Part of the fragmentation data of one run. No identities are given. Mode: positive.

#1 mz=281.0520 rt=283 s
# Very strong (>50%)
243.116
# Strong (15-50%)
149.023 / 159.951 / 193.045 / 193.057 / 201.047 / 201.073 / 202.051 / 211.006 / 225.121 / 241.099 / 243.080 / 263.083 / 265.100

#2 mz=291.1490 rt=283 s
# Very strong (>50%)
253.102
# Strong (15-50%)
275.199
# Medium (4-15%)
95.084 / 121.100 / 163.109 / 204.950 / 223.134 / 248.089 / 249.061 / 251.046 / 251.082 / 252.082 / 273.184 / 277.214

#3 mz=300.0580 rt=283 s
# Very strong (>50%)
253.103
# Strong (15-50%)
254.100 / 271.111
# Medium (4-15%)
157.040 / 217.081 / 217.855 / 218.033 / 219.990 / 237.123 / 253.079 / 261.064 / 281.082 / 281.100 / 282.148

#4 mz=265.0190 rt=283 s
# Very strong (>50%)
149.027 / 193.053 / 204.952
# Strong (15-50%)
95.088 / 96.099 / 150.025 / 160.966 / 191.152 / 194.054 / 202.948 / 209.141 / 225.071 / 225.092 / 225.111

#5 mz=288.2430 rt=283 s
# Very strong (>50%)
106.086 / 188.907
# Strong (15-50%)
205.910 / 206.916 / 242.241 / 242.253 / 245.187 / 247.089 / 249.043 / 249.165 / 250.052 / 263.201 / 271.171 / 273.182

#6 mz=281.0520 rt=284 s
# Very strong (>50%)
243.081
# Strong (15-50%)
201.046 / 202.048 / 225.071 / 241.101 / 263.088
# Medium (4-15%)
137.086 / 195.055 / 213.888 / 240.080 / 240.231 / 241.058 / 241.072 / 264.154

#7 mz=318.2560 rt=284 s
# Very strong (>50%)
256.264 / 279.105 / 281.094 / 303.191
# Strong (15-50%)
159.117 / 219.181 / 231.185 / 234.051 / 261.106 / 276.065 / 279.124 / 281.185 / 299.164 / 300.167

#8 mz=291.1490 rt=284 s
# Very strong (>50%)
253.102
# Strong (15-50%)
151.115 / 211.065 / 250.047 / 251.059 / 273.179 / 275.199 / 291.152
# Medium (4-15%)
145.103 / 159.117 / 161.094 / 165.130 / 204.948 / 274.187

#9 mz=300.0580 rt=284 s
# Very strong (>50%)
159.122 / 188.902 / 197.133 / 253.102
# Strong (15-50%)
147.118 / 166.969 / 184.129 / 196.130 / 254.103 / 257.190 / 259.166 / 261.122 / 270.114 / 285.146

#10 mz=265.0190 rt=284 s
# Very strong (>50%)
225.068 / 247.182
# Strong (15-50%)
160.960 / 180.069 / 193.050 / 204.947 / 205.079 / 207.121 / 223.046 / 225.110 / 225.979 / 247.170
# Medium (4-15%)
223.907 / 226.064

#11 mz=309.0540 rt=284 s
# Very strong (>50%)
227.038
# Strong (15-50%)
197.025 / 225.021 / 227.087 / 229.037 / 293.211
# Medium (4-15%)
193.051 / 226.039 / 228.037 / 265.128 / 267.079 / 268.111 / 269.098 / 271.110

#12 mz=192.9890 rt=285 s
# Very strong (>50%)
113.962
# Strong (15-50%)
72.938 / 119.089 / 149.025
# Medium (4-15%)
95.086 / 108.093 / 135.089 / 149.010 / 151.037 / 151.053 / 151.101 / 166.038 / 181.105 / 182.103

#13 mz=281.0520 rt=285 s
# Very strong (>50%)
243.082
# Strong (15-50%)
202.052 / 225.068
# Medium (4-15%)
83.088 / 172.863 / 177.049 / 181.079 / 195.062 / 201.042 / 213.892 / 214.891 / 239.144 / 239.179 / 241.106

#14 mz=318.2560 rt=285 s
# Very strong (>50%)
195.051 / 239.052 / 279.091 / 281.102
# Strong (15-50%)
157.101 / 159.121 / 233.904 / 239.180 / 263.090 / 279.117 / 281.128 / 299.201 / 301.212 / 302.186

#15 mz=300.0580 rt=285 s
# Very strong (>50%)
121.103 / 147.118 / 169.100 / 175.080 / 189.866 / 216.900 / 218.029 / 253.102 / 253.210 / 281.191
# Strong (15-50%)
164.068 / 221.120 / 258.095 / 265.153

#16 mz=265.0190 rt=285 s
# Very strong (>50%)
148.037 / 204.954 / 225.073
# Strong (15-50%)
113.098 / 120.045 / 160.955 / 181.075 / 193.046 / 222.969 / 227.029 / 227.045 / 247.081 / 247.194 / 249.167

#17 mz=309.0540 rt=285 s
# Very strong (>50%)
227.035 / 269.095
# Strong (15-50%)
193.048 / 227.085 / 229.033 / 253.102 / 267.125 / 271.110
# Medium (4-15%)
153.004 / 196.118 / 228.038 / 268.117 / 269.128 / 270.102

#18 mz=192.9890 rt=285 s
# Very strong (>50%)
113.965 / 149.024
# Strong (15-50%)
72.938 / 109.972 / 148.123 / 154.020 / 178.084
# Medium (4-15%)
112.969 / 123.097 / 127.958 / 133.064 / 151.053 / 165.067 / 165.083

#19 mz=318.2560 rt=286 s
# Very strong (>50%)
239.049 / 277.107 / 279.081 / 281.103
# Strong (15-50%)
101.057 / 227.191 / 237.066 / 254.082 / 273.181 / 278.107 / 279.101 / 281.085 / 300.203 / 303.195

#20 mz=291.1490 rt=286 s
# Very strong (>50%)
253.100
# Strong (15-50%)
235.094 / 255.175 / 273.186 / 275.200
# Medium (4-15%)
149.098 / 161.918 / 190.907 / 204.953 / 242.252 / 245.192 / 249.035 / 250.055 / 251.036

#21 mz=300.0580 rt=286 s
# Very strong (>50%)
253.100
# Strong (15-50%)
147.110 / 188.903 / 196.120 / 197.135 / 239.172 / 253.192 / 256.174 / 283.170
# Medium (4-15%)
185.094 / 217.861 / 218.877 / 258.038 / 281.096

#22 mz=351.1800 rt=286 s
# Very strong (>50%)
311.054 / 335.185
# Strong (15-50%)
237.098 / 309.096 / 309.128 / 309.162 / 310.095 / 311.120 / 333.158 / 333.180
# Medium (4-15%)
241.879 / 312.054 / 334.178 / 336.185

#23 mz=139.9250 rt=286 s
# Very strong (>50%)
102.013
# Strong (15-50%)
60.987
# Medium (4-15%)
115.055 / 120.023
# Weak (<4%)
98.958 / 100.954

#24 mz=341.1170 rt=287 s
# Very strong (>50%)
323.142
# Strong (15-50%)
217.065 / 263.095 / 301.079 / 305.136 / 313.106 / 324.189 / 324.206
# Medium (4-15%)
199.057 / 284.260 / 298.081 / 302.081 / 324.141 / 324.157

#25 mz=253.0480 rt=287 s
# Very strong (>50%)
157.098 / 159.118 / 161.130 / 177.078 / 183.121 / 195.113 / 197.135 / 199.144 / 211.145 / 213.163 / 230.030 / 237.088 / 238.143 / 253.047

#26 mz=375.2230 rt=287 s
# Very strong (>50%)
333.164 / 335.173 / 337.193
# Strong (15-50%)
196.075 / 250.021 / 293.044 / 295.007 / 314.099 / 334.142 / 334.170 / 359.047
# Medium (4-15%)
293.231 / 319.182 / 355.082

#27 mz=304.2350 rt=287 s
# Very strong (>50%)
121.031 / 213.057
# Strong (15-50%)
129.068 / 133.074 / 133.104 / 175.077 / 187.115 / 206.081 / 215.145 / 263.029 / 265.048 / 265.102 / 267.118 / 287.163

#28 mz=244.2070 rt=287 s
# Very strong (>50%)
171.010 / 183.111 / 185.129 / 188.901 / 195.075 / 199.148 / 217.078 / 226.116
# Strong (15-50%)
161.131 / 171.116 / 187.011 / 205.086 / 227.250 / 228.071

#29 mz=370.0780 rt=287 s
# Very strong (>50%)
351.180 / 352.200 / 353.195
# Strong (15-50%)
147.121 / 170.988 / 288.100 / 309.154 / 329.163 / 331.128 / 331.166 / 331.231 / 333.148 / 333.174 / 355.156

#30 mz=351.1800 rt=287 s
# Very strong (>50%)
311.053 / 335.178
# Strong (15-50%)
197.075 / 215.092 / 313.143 / 333.167 / 334.200 / 336.186
# Medium (4-15%)
216.079 / 289.174 / 314.062 / 336.077 / 336.125 / 337.178

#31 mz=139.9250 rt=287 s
# Very strong (>50%)
102.014
# Strong (15-50%)
120.021
# Medium (4-15%)
60.986 / 98.962 / 115.056 / 128.064
# Weak (<4%)
100.954 / 116.049 / 116.059 / 126.905

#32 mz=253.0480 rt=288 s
# Very strong (>50%)
142.080 / 238.107
# Strong (15-50%)
129.065 / 155.087 / 171.115 / 173.967 / 186.082 / 195.066 / 197.073 / 207.117 / 211.146 / 219.100 / 227.139 / 237.160

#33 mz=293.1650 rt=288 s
# Very strong (>50%)
255.111 / 277.212
# Strong (15-50%)
119.084 / 151.111 / 157.100 / 219.094 / 237.105 / 251.068 / 251.085 / 253.053 / 253.102 / 254.102 / 255.082 / 275.199

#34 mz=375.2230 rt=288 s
# Very strong (>50%)
337.196
# Strong (15-50%)
337.158
# Medium (4-15%)
235.090 / 237.105 / 295.183 / 311.177 / 319.189 / 330.235 / 333.166 / 334.167 / 335.142 / 335.175 / 338.198 / 359.185

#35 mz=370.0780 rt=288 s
# Very strong (>50%)
143.084 / 201.051 / 228.118 / 331.137 / 331.180 / 333.163 / 337.204 / 351.179 / 352.179 / 352.212
# Strong (15-50%)
141.073 / 323.176 / 330.123 / 355.273

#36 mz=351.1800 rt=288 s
# Very strong (>50%)
268.071 / 278.171 / 309.166 / 335.180 / 337.155
# Strong (15-50%)
195.061 / 254.869 / 309.119 / 313.060 / 313.136 / 333.172 / 334.192 / 336.129 / 336.183

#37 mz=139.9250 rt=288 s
# Very strong (>50%)
102.014
# Medium (4-15%)
60.987 / 98.964 / 115.054 / 128.067
# Weak (<4%)
65.035 / 99.964 / 100.959 / 104.019 / 120.020 / 120.029

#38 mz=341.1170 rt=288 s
# Very strong (>50%)
205.122 / 301.071
# Strong (15-50%)
195.115 / 220.163 / 233.064 / 240.233 / 263.089 / 281.128 / 301.100 / 303.098 / 323.142 / 323.240 / 324.216 / 327.008

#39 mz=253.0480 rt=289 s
# Very strong (>50%)
115.000 / 179.069 / 195.064
# Strong (15-50%)
120.087 / 155.087 / 171.097 / 187.150 / 191.039 / 197.005 / 213.020 / 215.028 / 215.091 / 238.125 / 251.089

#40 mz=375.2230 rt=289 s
# Very strong (>50%)
337.160 / 337.193 / 375.219
# Strong (15-50%)
237.110 / 333.162 / 335.179
# Medium (4-15%)
212.099 / 295.150 / 301.174 / 319.144 / 335.148 / 335.202 / 338.205 / 355.205

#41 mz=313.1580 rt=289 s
# Very strong (>50%)
171.116 / 225.874 / 255.169 / 270.144 / 270.158 / 271.127 / 273.147 / 298.155
# Strong (15-50%)
177.141 / 213.865 / 225.121 / 253.098 / 271.105 / 298.277

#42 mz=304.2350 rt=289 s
# Very strong (>50%)
88.022 / 286.181
# Strong (15-50%)
122.083 / 193.122 / 287.183
# Medium (4-15%)
160.079 / 183.933 / 185.932 / 191.110 / 225.040 / 225.067 / 286.276 / 289.184 / 304.231

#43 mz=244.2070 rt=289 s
# Very strong (>50%)
230.114
# Strong (15-50%)
149.065 / 189.099 / 202.122
# Medium (4-15%)
115.042 / 144.919 / 145.063 / 159.085 / 162.982 / 165.000 / 173.131 / 175.094 / 185.135 / 201.155

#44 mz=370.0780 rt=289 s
# Very strong (>50%)
95.089 / 147.118 / 181.051 / 248.286 / 289.105 / 331.136 / 331.161 / 333.165 / 335.168 / 337.189 / 351.170 / 353.165 / 353.216 / 355.224

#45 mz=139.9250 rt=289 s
# Very strong (>50%)
102.014
# Strong (15-50%)
60.986
# Medium (4-15%)
82.942 / 98.960 / 115.053 / 128.065
# Weak (<4%)
120.021 / 124.057

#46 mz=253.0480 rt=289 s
# Very strong (>50%)
156.076 / 169.101 / 197.077 / 211.050 / 212.236 / 213.064 / 215.092 / 237.161 / 239.189
# Strong (15-50%)
156.870 / 167.065 / 180.932 / 184.074 / 198.110

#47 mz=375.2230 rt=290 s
# Very strong (>50%)
335.175 / 337.159 / 337.195
# Strong (15-50%)
251.129 / 317.165 / 319.150 / 331.076 / 331.137 / 333.155 / 333.175 / 336.079 / 336.128 / 336.183 / 338.163

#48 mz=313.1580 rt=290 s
# Very strong (>50%)
280.264 / 298.273
# Medium (4-15%)
79.056 / 91.056 / 95.088 / 119.086 / 123.118 / 250.252 / 262.250 / 281.264 / 281.277 / 299.268
# Weak (<4%)
60.047 / 93.071

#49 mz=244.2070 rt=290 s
# Very strong (>50%)
230.117 / 233.080
# Strong (15-50%)
113.051 / 121.106 / 129.071 / 133.102 / 144.915 / 149.026 / 186.905 / 188.900 / 205.041 / 205.071 / 228.112 / 244.205

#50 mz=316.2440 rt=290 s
# Very strong (>50%)
280.263 / 298.275
# Strong (15-50%)
281.268 / 299.277
# Medium (4-15%)
95.085 / 250.253 / 262.251
# Weak (<4%)
60.044 / 81.071 / 96.091 / 100.893 / 268.254 / 268.267 / 279.093

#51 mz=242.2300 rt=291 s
# Very strong (>50%)
130.161 / 228.122
# Strong (15-50%)
123.082 / 133.099 / 135.116 / 159.054 / 161.132 / 171.113 / 172.122 / 173.092 / 180.078 / 203.014 / 216.021 / 226.255

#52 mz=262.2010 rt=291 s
# Very strong (>50%)
121.104 / 144.080 / 145.102 / 204.952 / 207.058 / 221.003 / 233.105
# Strong (15-50%)
100.111 / 119.086 / 143.090 / 197.042 / 222.958 / 223.122 / 245.148

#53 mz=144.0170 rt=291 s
# Very strong (>50%)
102.013
# Strong (15-50%)
60.986 / 103.955 / 105.954
# Medium (4-15%)
103.059 / 105.072 / 117.073 / 120.025 / 121.024 / 127.046 / 127.059 / 128.061 / 129.068 / 130.078

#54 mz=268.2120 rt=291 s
# Very strong (>50%)
111.040 / 171.115 / 172.078 / 173.096 / 211.080 / 223.118 / 225.127 / 229.066 / 230.131 / 235.146 / 251.110 / 251.139 / 253.161
# Strong (15-50%)
254.096

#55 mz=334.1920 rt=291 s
# Very strong (>50%)
224.125 / 251.090 / 253.056 / 292.014 / 293.097 / 297.090 / 301.175
# Strong (15-50%)
145.100 / 181.083 / 213.163 / 215.175 / 271.113 / 315.202 / 334.195

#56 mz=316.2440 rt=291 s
# Very strong (>50%)
280.263 / 298.276
# Strong (15-50%)
299.279
# Medium (4-15%)
91.054 / 157.102 / 206.073 / 234.107 / 250.258 / 262.259 / 279.090 / 279.109 / 281.266 / 298.159 / 299.201

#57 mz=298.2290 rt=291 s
# Very strong (>50%)
216.901 / 257.097 / 257.132 / 280.264 / 281.093 / 281.265 / 283.169
# Strong (15-50%)
147.116 / 157.100 / 171.116 / 241.088 / 251.238 / 255.175 / 261.088

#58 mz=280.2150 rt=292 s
# Very strong (>50%)
201.046
# Strong (15-50%)
202.052
# Medium (4-15%)
135.117 / 178.056 / 179.081 / 213.887 / 223.050 / 239.048 / 241.877 / 255.176 / 261.177
# Weak (<4%)
223.067 / 240.086 / 262.189

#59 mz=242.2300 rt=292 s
# Very strong (>50%)
130.161 / 226.254
# Strong (15-50%)
139.116 / 157.105 / 158.041 / 159.076 / 170.071 / 183.113 / 185.098 / 199.145 / 201.031 / 201.126 / 202.052 / 213.170

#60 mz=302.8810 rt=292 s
# Very strong (>50%)
256.264
# Strong (15-50%)
257.267 / 259.169 / 287.165
# Medium (4-15%)
88.077 / 122.080 / 159.085 / 197.136 / 241.159 / 245.102 / 245.115 / 257.112 / 286.264 / 286.279

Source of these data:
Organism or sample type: Lecanicillium psalliotae
Acquired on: Xevo TQ MS
This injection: medium: brown rice; strain: H35
Project: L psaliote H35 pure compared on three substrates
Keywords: Hyperparasite fungi
